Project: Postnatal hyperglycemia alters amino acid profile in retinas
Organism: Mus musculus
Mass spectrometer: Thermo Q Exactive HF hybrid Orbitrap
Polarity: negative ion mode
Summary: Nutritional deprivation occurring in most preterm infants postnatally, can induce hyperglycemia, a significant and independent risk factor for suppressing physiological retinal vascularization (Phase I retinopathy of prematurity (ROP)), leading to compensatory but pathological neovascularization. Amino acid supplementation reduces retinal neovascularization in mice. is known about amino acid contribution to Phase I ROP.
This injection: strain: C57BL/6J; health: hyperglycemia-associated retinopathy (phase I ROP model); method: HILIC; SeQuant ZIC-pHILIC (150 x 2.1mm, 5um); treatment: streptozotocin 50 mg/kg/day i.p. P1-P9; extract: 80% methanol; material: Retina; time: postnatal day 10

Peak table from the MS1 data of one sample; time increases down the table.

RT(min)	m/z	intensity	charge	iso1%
4.15	194.868	3.3e4	-	-
4.15	131.020	1.8e4	-	-
4.17	106.060	5.8e4	-	-
4.17	107.056	2.1e4	-	-
4.17	220.936	1.8e4	-	-
4.26	162.902	1.5e5	-	-
4.26	133.991	9.3e4	-	-
4.26	164.899	9.3e4	-	-
4.26	112.963	3.3e4	-	-
4.28	192.049	2.4e4	-	-
4.33	271.076	2.6e4	-	-
4.40	242.086	9.2e4	-	-
4.40	149.027	6.8e4	-	-
4.42	82.029	8.5e4	-	-
4.42	203.093	3.2e4	-	-
4.42	121.063	3.0e4	-	-
4.42	122.032	2.2e4	-	-
4.42	143.035	1.8e4	-	-
4.44	138.066	1.6e5	-	-
4.44	106.020	6.8e4	-	-
4.44	185.082	3.7e4	-	-
4.44	107.015	2.5e4	-	-
4.44	231.099	2.3e4	-	-
4.44	94.040	2.2e4	-	-
4.46	68.013	7.2e4	-	-
4.46	263.065	6.2e4	1	12
4.46	432.144	3.6e4	1	21
4.46	220.028	3.1e4	-	-
4.46	303.057	2.9e4	-	-
4.46	69.008	2.6e4	-	-
4.46	285.072	2.6e4	-	-
4.46	122.036	2.2e4	-	-
4.46	483.173	2.2e4	-	-
4.46	114.018	1.9e4	-	-
4.46	279.056	1.8e4	-	-
4.48	304.078	1.8e5	-	-
4.48	277.059	5.6e4	-	-
4.48	325.065	4.6e4	-	-
4.48	445.140	1.9e4	-	-
4.50	121.064	2.4e4	-	-
4.57	388.118	3.4e4	-	-
4.59	147.030	3.0e4	-	-
4.59	179.056	2.5e4	-	-
4.59	143.035	1.8e4	-	-
4.61	185.082	3.5e4	-	-
4.67	118.058	2.7e4	-	-
4.70	150.034	4.9e4	-	-
4.70	174.022	2.4e4	-	-
4.72	126.055	2.0e4	-	-
4.74	185.082	2.8e4	-	-
4.76	151.050	1.6e5	-	-
4.76	176.038	6.9e4	-	-
4.76	106.059	6.0e4	-	-
4.76	84.019	5.6e4	-	-
4.76	169.061	2.7e4	-	-
4.76	124.990	2.2e4	-	-
4.76	94.996	1.8e4	-	-
4.78	210.007	4.0e4	-	-
4.78	186.113	3.0e4	-	-
4.78	188.093	2.9e4	-	-
4.78	218.048	2.1e4	-	-
4.81	135.030	2.5e4	-	-
4.83	248.078	2.9e4	-	-
4.85	99.008	5.9e4	-	-
4.85	168.009	2.0e4	-	-
4.87	113.034	1.1e5	-	-
4.89	135.030	3.2e4	-	-
4.89	179.056	2.0e4	-	-
4.89	143.035	1.7e4	-	-
4.94	237.091	3.6e4	-	-
4.94	306.155	2.7e4	-	-
4.96	129.054	1.8e5	1	6
4.96	232.118	3.7e4	-	-
4.96	144.065	3.7e4	-	-
4.96	298.913	2.3e4	-	-
4.96	147.030	2.0e4	-	-
5.05	180.033	2.3e4	-	-
5.05	119.035	1.9e4	-	-
5.05	94.963	1.8e4	-	-
5.07	137.034	8.2e4	-	-
5.07	184.967	5.6e4	-	-
5.07	224.038	1.8e4	-	-
5.09	162.004	3.4e4	-	-
5.09	151.006	2.9e4	-	-
5.09	168.998	2.1e4	-	-
5.12	135.030	2.1e4	-	-
5.12	119.975	2.1e4	-	-
5.12	142.050	1.8e4	-	-
5.14	146.060	4.9e4	-	-
5.17	80.964	1.3e5	-	-
5.17	103.998	9.3e4	-	-
5.19	362.066	1.5e5	1	12
5.24	106.060	5.6e4	-	-
5.24	174.078	4.0e4	-	-
5.24	185.082	3.7e4	-	-
5.24	173.046	3.5e4	-	-
5.24	143.035	2.1e4	-	-
5.26	289.041	3.4e4	-	-
5.26	455.142	3.0e4	-	-
5.29	290.063	1.3e5	-	-
